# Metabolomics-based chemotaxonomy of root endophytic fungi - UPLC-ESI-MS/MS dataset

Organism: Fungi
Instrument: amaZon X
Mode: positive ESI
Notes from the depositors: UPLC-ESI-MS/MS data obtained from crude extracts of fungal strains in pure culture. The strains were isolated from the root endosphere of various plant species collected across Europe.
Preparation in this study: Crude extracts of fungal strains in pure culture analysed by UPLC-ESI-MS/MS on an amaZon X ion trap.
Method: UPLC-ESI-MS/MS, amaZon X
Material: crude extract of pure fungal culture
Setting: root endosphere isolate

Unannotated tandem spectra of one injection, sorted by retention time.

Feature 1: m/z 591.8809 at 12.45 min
m/z: 256.224 385.663 512.200 517.146 526.157 526.656 535.169 581.732 582.705 583.699
rel. int.: 46 38 47 54 100 42 43 47 68 34

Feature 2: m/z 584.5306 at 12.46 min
m/z: 265.060 285.214 329.218 371.181 479.333 567.352 568.327
rel. int.: 4 6 6 14 5 100 22

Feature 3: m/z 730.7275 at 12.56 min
m/z: 221.121 299.228 343.087 459.235 503.235 504.254 625.408 710.389 713.424 714.436
rel. int.: 9 8 5 6 21 5 5 6 100 30

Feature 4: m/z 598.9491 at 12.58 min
m/z: 371.201 519.171 533.171 534.205 542.203 581.365 582.318 588.750 589.712 590.211
rel. int.: 28 35 35 24 26 100 31 28 36 23

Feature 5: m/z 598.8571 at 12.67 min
m/z: 371.205 581.348 582.312
rel. int.: 17 100 21

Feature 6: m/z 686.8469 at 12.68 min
m/z: 309.102 343.216 459.264 625.410 669.397 670.363 671.391
rel. int.: 4 10 16 4 100 18 4

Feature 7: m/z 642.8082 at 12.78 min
m/z: 265.140 343.120 415.230 581.385 625.340 626.347
rel. int.: 5 9 29 6 100 22

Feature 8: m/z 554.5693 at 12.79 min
m/z: 327.203 343.230 537.333 538.302
rel. int.: 15 4 100 26

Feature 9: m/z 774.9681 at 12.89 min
m/z: 265.072 299.233 309.190 343.309 353.193 547.259 669.320 757.474 758.408
rel. int.: 6 7 5 10 6 22 7 100 28

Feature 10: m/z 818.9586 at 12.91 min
m/z: 265.118 267.167 299.165 309.125 343.302 591.357 757.383 801.092 801.477 802.436
rel. int.: 8 8 12 8 9 17 9 16 100 38

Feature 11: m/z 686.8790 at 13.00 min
m/z: 299.229 353.148 459.239 625.392 669.412 670.405
rel. int.: 5 4 18 5 100 20

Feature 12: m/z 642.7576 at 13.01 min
m/z: 299.267 343.226 415.231 416.216 537.367 581.361 625.356 626.347
rel. int.: 4 8 19 5 5 5 100 25

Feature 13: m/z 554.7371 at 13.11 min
m/z: 327.197 537.356 538.335 539.367
rel. int.: 13 100 29 4

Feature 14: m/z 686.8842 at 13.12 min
m/z: 221.066 265.078 343.224 459.184 460.269 493.284 581.407 669.374 670.400
rel. int.: 6 4 12 20 7 5 5 100 26

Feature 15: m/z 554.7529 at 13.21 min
m/z: 327.194 343.281 536.865 537.341 538.365
rel. int.: 17 4 5 100 25

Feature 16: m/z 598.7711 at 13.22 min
m/z: 177.054 299.188 343.234 371.179 372.178 581.368 582.334
rel. int.: 5 4 4 19 5 100 26

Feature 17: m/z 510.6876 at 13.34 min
m/z: 283.180 493.361 494.320
rel. int.: 10 100 26

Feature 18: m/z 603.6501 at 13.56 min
m/z: 483.358 484.314 523.332 524.370
rel. int.: 100 33 26 6

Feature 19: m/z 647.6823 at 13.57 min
m/z: 527.384 528.378 529.357 567.349 568.356
rel. int.: 100 35 5 11 5

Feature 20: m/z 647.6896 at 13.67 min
m/z: 527.392 528.382 529.417 567.374
rel. int.: 100 26 5 11

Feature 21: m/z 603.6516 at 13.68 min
m/z: 265.078 483.346 484.365 485.360 499.301 523.338 524.300
rel. int.: 4 100 24 8 5 22 6

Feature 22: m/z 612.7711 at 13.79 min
m/z: 255.232 283.259 284.301 355.049 371.164 415.182 567.421 594.451 595.329 596.381
rel. int.: 38 48 18 20 29 17 25 26 100 25

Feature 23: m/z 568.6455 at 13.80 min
m/z: 283.194 327.175 357.196 371.179 523.301 549.450 550.435 551.353 552.360 553.334
rel. int.: 7 11 6 15 10 11 7 100 35 14

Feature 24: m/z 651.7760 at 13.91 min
m/z: 351.296 352.310 359.293 369.318 377.319 378.350 395.276 633.217 633.500 634.506
rel. int.: 72 20 25 23 100 26 32 20 41 15

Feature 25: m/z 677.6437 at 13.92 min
m/z: 335.330 359.311 360.378 377.307 378.292 395.315 396.376 517.193 659.454 660.591
rel. int.: 8 30 7 100 16 46 7 7 35 9

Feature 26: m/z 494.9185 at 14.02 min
m/z: 242.274 268.336 270.329 298.313 477.331 478.259
rel. int.: 4 4 100 10 39 12

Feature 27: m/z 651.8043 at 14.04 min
m/z: 351.301 352.265 377.302 395.339 615.341 616.370 617.334 632.456 633.410 634.421
rel. int.: 88 28 89 39 100 42 41 25 87 23

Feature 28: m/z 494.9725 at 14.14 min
m/z: 239.167 270.341 271.336 283.152 476.197 476.737 477.344 478.149 478.361 479.379
rel. int.: 5 39 10 7 4 5 100 15 12 10

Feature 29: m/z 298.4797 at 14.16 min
m/z: 153.108 176.959 180.032 196.147 213.179 236.866 252.949 254.272 279.166 280.059
rel. int.: 29 27 37 23 29 30 43 24 31 100

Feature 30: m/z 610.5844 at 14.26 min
m/z: 268.959 284.991 355.028 356.008 357.020
rel. int.: 16 11 100 37 12

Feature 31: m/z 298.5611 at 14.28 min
m/z: 109.147 145.143 186.178 195.178 242.223 268.333 270.322 279.165 280.185 281.167
rel. int.: 45 47 42 72 84 68 76 49 100 44

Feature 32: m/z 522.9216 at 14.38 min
m/z: 270.300 271.327 298.361 299.333
rel. int.: 74 16 100 13

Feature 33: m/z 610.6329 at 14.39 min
m/z: 268.925 270.915 284.968 355.050 356.012 357.022
rel. int.: 10 5 9 100 26 12

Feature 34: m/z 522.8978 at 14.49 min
m/z: 270.305 271.331 297.186 465.390 496.350 503.419 504.325 505.344 506.432 507.288
rel. int.: 100 20 7 8 7 8 12 17 15 13

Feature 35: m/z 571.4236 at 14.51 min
m/z: 327.257 371.204 372.154 535.334 552.921 553.297 554.275 555.311 562.255 562.789
rel. int.: 8 100 16 13 12 97 23 12 14 21

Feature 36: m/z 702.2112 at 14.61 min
m/z: 223.052 268.925 355.025 356.019 371.045 372.020 429.020 429.994 445.005 445.997
rel. int.: 13 6 26 9 17 6 100 33 45 15

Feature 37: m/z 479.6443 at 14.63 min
m/z: 197.085 239.201 311.199 435.294 460.321 461.315 462.127 462.360 463.347 464.264
rel. int.: 33 12 9 13 16 100 30 17 41 10

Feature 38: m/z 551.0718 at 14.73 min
m/z: 283.098 296.288 298.372 299.331 535.354
rel. int.: 6 4 100 19 72

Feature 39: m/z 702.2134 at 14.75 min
m/z: 223.048 309.282 355.016 429.050 430.048 445.049 446.093 503.298 683.455 685.420
rel. int.: 11 13 26 100 28 42 22 15 17 13

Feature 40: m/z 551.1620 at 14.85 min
m/z: 283.063 296.358 298.338 299.355 532.340 534.395 535.359
rel. int.: 6 9 100 21 6 5 72

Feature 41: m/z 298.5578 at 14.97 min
m/z: 130.990 133.061 180.106 181.050 185.147 225.116 241.136 248.053 279.263 280.069
rel. int.: 28 67 51 49 35 72 100 33 89 35

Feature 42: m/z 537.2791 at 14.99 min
m/z: 255.181 257.154 283.209 491.295 517.440 518.309 519.189 520.255 520.556 521.339
rel. int.: 100 24 26 25 22 24 32 35 23 33

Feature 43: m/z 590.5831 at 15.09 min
m/z: 323.266 324.295 572.491 573.286 573.961 574.302
rel. int.: 100 21 9 93 9 18

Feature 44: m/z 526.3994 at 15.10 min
m/z: 221.111 255.164 315.160 327.178 328.152 399.172 507.349 508.281 509.342 510.311
rel. int.: 5 7 6 83 14 11 9 8 100 28

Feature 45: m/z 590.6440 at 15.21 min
m/z: 255.229 283.315 323.317 324.297 571.445 572.201 572.563 573.275 574.269 575.044
rel. int.: 19 8 78 24 5 7 9 100 21 10

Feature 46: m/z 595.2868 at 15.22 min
m/z: 255.137 271.178 311.216 313.170 314.161 505.412 576.429 577.341 578.321 579.309
rel. int.: 24 24 6 100 14 8 13 11 7 17

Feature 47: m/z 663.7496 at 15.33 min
m/z: 495.297 496.282 497.249 551.291 552.282 553.296 607.323 608.270
rel. int.: 31 21 4 82 36 4 100 30

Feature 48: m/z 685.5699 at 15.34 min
m/z: 405.250 429.084 430.014 460.056 515.333 665.492 666.468 667.408 668.309 669.348
rel. int.: 48 40 42 42 100 41 74 64 55 42

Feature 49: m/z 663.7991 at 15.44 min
m/z: 495.238 496.219 497.295 551.271 552.240 553.271 607.311 608.300 609.328
rel. int.: 24 16 6 82 33 4 100 29 5

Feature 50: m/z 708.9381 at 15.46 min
m/z: 607.335 608.320 663.401 664.349 665.361
rel. int.: 27 24 100 35 6

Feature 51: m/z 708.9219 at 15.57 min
m/z: 607.349 608.325 609.328 663.389 664.338
rel. int.: 32 19 4 100 34

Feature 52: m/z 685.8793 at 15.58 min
m/z: 355.005 358.965 429.054 431.033 459.243 465.162 537.406 667.473 668.342 669.334
rel. int.: 19 22 100 35 16 17 18 27 23 23

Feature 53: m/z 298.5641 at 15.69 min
m/z: 133.113 148.022 172.834 181.053 195.070 268.331 269.272 279.084 279.275 280.136
rel. int.: 36 32 24 30 52 40 39 23 25 100

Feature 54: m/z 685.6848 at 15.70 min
m/z: 307.267 355.021 371.209 387.231 429.086 430.062 431.166 668.375 669.361 681.476
rel. int.: 34 18 25 27 100 42 21 36 37 24

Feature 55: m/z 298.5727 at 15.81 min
m/z: 151.115 179.975 186.897 235.022 252.272 264.005 271.272 279.094 280.022 280.999
rel. int.: 19 29 19 24 75 20 42 54 100 25

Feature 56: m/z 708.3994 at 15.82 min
m/z: 323.340 324.357 552.317 607.367 608.317 663.406 664.380 688.727 689.295 690.283
rel. int.: 28 6 5 40 20 100 39 5 20 6

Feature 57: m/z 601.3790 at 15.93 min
m/z: 283.286 311.256 349.197 377.305 415.216 459.210 582.311 583.358 584.285 599.373
rel. int.: 38 16 100 16 82 19 52 60 26 55

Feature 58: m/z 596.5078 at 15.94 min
m/z: 519.457 520.445 547.431 548.328 577.423 578.462 579.391 580.131 580.430 581.036
rel. int.: 41 12 100 30 17 10 76 26 22 6

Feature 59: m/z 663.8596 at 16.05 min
m/z: 495.211 496.242 497.248 543.381 551.314 552.260 553.233 607.293 608.276
rel. int.: 20 12 4 4 68 31 6 100 27

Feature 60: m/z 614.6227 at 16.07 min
m/z: 281.224 309.311 356.989 358.007 359.026 415.196 416.172 596.435 597.333 598.290
rel. int.: 100 47 17 12 8 77 12 9 79 12

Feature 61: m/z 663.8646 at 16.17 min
m/z: 297.353 495.242 496.217 551.292 552.282 553.316 607.280 608.275
rel. int.: 6 17 16 71 33 8 100 21

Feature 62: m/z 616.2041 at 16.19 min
m/z: 267.234 281.257 282.287 309.274 415.204 597.108 597.369 598.045 598.385 599.177
rel. int.: 5 100 11 18 38 13 34 7 6 7

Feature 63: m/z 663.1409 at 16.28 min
m/z: 233.101 283.248 495.274 496.271 541.332 551.298 552.291 607.315 608.320 650.956
rel. int.: 9 5 38 18 5 100 24 91 31 4

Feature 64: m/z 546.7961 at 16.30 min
m/z: 227.255 255.205 256.244 283.242 297.314 513.237 528.475 528.686 529.323 530.263
rel. int.: 5 100 25 15 12 5 8 8 83 27

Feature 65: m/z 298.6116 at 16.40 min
m/z: 100.110 133.084 181.959 184.022 239.085 251.241 270.178 278.995 279.266 281.007
rel. int.: 20 28 32 21 20 36 26 41 30 100

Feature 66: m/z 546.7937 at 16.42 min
m/z: 199.173 252.208 255.252 259.204 276.245 348.320 510.465 511.459 528.442 529.327
rel. int.: 27 22 18 16 17 11 51 20 100 51

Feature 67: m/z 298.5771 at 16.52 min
m/z: 133.090 180.008 194.959 219.037 220.928 252.805 253.924 279.084 279.955 281.085
rel. int.: 24 33 21 23 25 14 27 40 100 15

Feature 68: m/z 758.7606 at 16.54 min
m/z: 266.958 268.977 299.009 324.233 414.983 416.015 429.033 429.998 502.975 503.991
rel. int.: 34 26 52 29 66 24 95 29 100 26

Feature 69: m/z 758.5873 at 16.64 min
m/z: 266.955 268.924 299.025 323.946 324.304 355.054 414.999 429.035 430.020 503.013
rel. int.: 48 17 30 19 24 46 32 100 20 72

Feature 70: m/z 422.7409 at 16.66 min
m/z: 134.109 148.085 239.115 322.278 336.246 337.251 338.310 350.310 405.252 407.288
rel. int.: 38 13 9 10 100 44 8 8 23 12

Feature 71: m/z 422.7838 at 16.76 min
m/z: 134.155 148.152 239.185 336.235 337.247 350.301 351.234 405.297 406.254 407.285
rel. int.: 13 12 7 100 27 12 6 12 7 6

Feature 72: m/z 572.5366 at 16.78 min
m/z: 281.256 282.221 283.251 301.159 371.143 372.167 554.307 555.336 556.295 557.119
rel. int.: 100 23 75 26 23 29 39 93 19 14

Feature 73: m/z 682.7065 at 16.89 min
m/z: 233.150 262.060 425.313 473.562 549.181 618.068 664.363 669.808 674.390 680.661
rel. int.: 100 63 56 52 46 42 50 54 68 53

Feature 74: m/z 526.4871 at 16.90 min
m/z: 177.066 283.258 315.201 327.185 328.190 507.366 508.485 509.336 510.384
rel. int.: 4 9 5 73 11 5 5 100 24

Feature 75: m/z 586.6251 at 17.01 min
m/z: 474.317 475.355 530.333 531.319
rel. int.: 69 25 100 29

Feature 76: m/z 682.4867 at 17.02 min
m/z: 233.124 291.059 367.103 407.140 424.945 504.866 614.330 663.327 670.526 672.358
rel. int.: 100 66 61 42 49 47 42 47 48 45

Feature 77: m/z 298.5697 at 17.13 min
m/z: 133.052 168.178 195.116 236.995 254.264 262.084 279.214 280.317 281.052 281.928
rel. int.: 47 71 35 22 29 32 17 100 87 22

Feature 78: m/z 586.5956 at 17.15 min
m/z: 281.267 283.223 371.209 372.224 474.280 475.299 530.332 531.341 568.412 569.340
rel. int.: 27 10 24 12 68 30 100 33 11 16

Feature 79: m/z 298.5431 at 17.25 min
m/z: 133.147 151.053 199.146 240.115 248.991 250.803 252.772 270.336 279.090 279.868
rel. int.: 32 70 30 35 45 30 31 41 100 30

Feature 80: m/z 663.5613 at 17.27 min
m/z: 495.272 496.274 551.269 552.290 607.356 608.291
rel. int.: 27 17 85 30 100 36

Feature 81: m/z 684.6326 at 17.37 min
m/z: 268.961 355.042 356.023 358.961 429.032 430.054 430.981
rel. int.: 5 23 6 4 100 34 12

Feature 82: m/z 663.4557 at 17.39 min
m/z: 495.243 496.248 551.293 552.262 607.325 608.319
rel. int.: 28 14 100 31 97 30

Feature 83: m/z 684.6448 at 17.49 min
m/z: 268.947 325.000 355.046 355.992 358.963 429.037 430.028 431.029
rel. int.: 4 6 23 6 6 100 30 12

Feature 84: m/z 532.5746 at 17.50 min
m/z: 213.117 214.059 231.100 232.083 417.295 497.338 498.360 514.541 515.257 516.314
rel. int.: 27 7 100 15 18 87 35 13 83 15

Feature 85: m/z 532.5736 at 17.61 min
m/z: 213.107 231.094 232.133 249.116 417.269 497.353 498.361 514.324 515.282 516.248
rel. int.: 26 100 15 11 23 91 30 9 80 10

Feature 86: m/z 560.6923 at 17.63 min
m/z: 227.226 255.247 269.217 270.268 281.337 541.351 542.382 542.860 543.260 544.351
rel. int.: 25 78 57 34 18 62 58 32 100 38

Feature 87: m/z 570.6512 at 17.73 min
m/z: 177.074 283.176 307.204 315.170 371.194 372.175 552.311 553.358 554.365 555.308
rel. int.: 6 6 6 6 100 19 8 81 19 7

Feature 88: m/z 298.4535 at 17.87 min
m/z: 180.013 180.226 186.982 195.169 206.022 239.081 262.058 279.088 280.091 280.886
rel. int.: 16 18 28 21 33 29 16 25 100 41

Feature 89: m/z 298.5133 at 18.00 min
m/z: 180.087 185.910 255.758 262.175 270.328 278.949 279.829 280.067 282.209 294.272
rel. int.: 29 11 9 9 17 11 67 100 9 9

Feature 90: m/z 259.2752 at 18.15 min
m/z: 173.173 173.949 199.109 234.839 235.780 239.875 240.167 241.037 241.868 249.959
rel. int.: 13 100 16 14 95 36 13 15 26 17

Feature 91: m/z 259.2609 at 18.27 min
m/z: 158.022 173.955 212.947 230.953 235.796 239.022 240.020 240.239 242.977 253.178
rel. int.: 18 100 28 18 92 13 18 19 15 14

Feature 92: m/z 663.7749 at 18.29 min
m/z: 495.283 496.275 523.456 524.461 543.373 544.333 551.252 552.242 607.312 608.276
rel. int.: 16 17 34 10 77 19 80 27 100 24

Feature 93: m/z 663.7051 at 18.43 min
m/z: 495.238 496.223 523.415 543.306 544.319 545.429 551.255 552.286 607.322 608.311
rel. int.: 35 21 17 77 34 9 100 38 99 30

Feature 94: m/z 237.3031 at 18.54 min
m/z: 108.047 118.035 149.986 176.997 177.929 195.024 219.030
rel. int.: 8 100 10 8 4 15 6

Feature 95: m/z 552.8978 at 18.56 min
m/z: 361.848 491.139 491.979 492.661 493.102 493.494 494.249 495.207 522.807 523.467
rel. int.: 100 11 13 22 13 11 10 12 11 23

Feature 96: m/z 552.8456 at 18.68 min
m/z: 361.870 362.834 473.264 492.369 492.679 493.276 493.821 494.102 523.374 523.745
rel. int.: 100 15 10 17 14 13 16 11 10 16

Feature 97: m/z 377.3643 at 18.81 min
m/z: 157.103 195.154 197.052 223.097 249.148 251.140 252.166 293.153 361.101 361.297
rel. int.: 11 19 11 14 15 100 28 13 28 12

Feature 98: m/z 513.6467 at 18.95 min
m/z: 465.550 471.563 485.728 486.987 487.179 487.574 489.208 492.592 494.780 495.861
rel. int.: 51 56 100 78 58 55 61 61 86 53

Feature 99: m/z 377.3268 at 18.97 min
m/z: 159.183 195.069 197.053 249.094 250.124 251.116 252.193 253.147 293.126 361.067
rel. int.: 16 17 27 12 13 100 26 14 15 13

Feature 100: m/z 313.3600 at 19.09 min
m/z: 109.041 123.087 137.073 164.210 227.214 237.257 257.087 282.116 294.366 296.222
rel. int.: 82 39 45 35 36 100 80 37 56 60
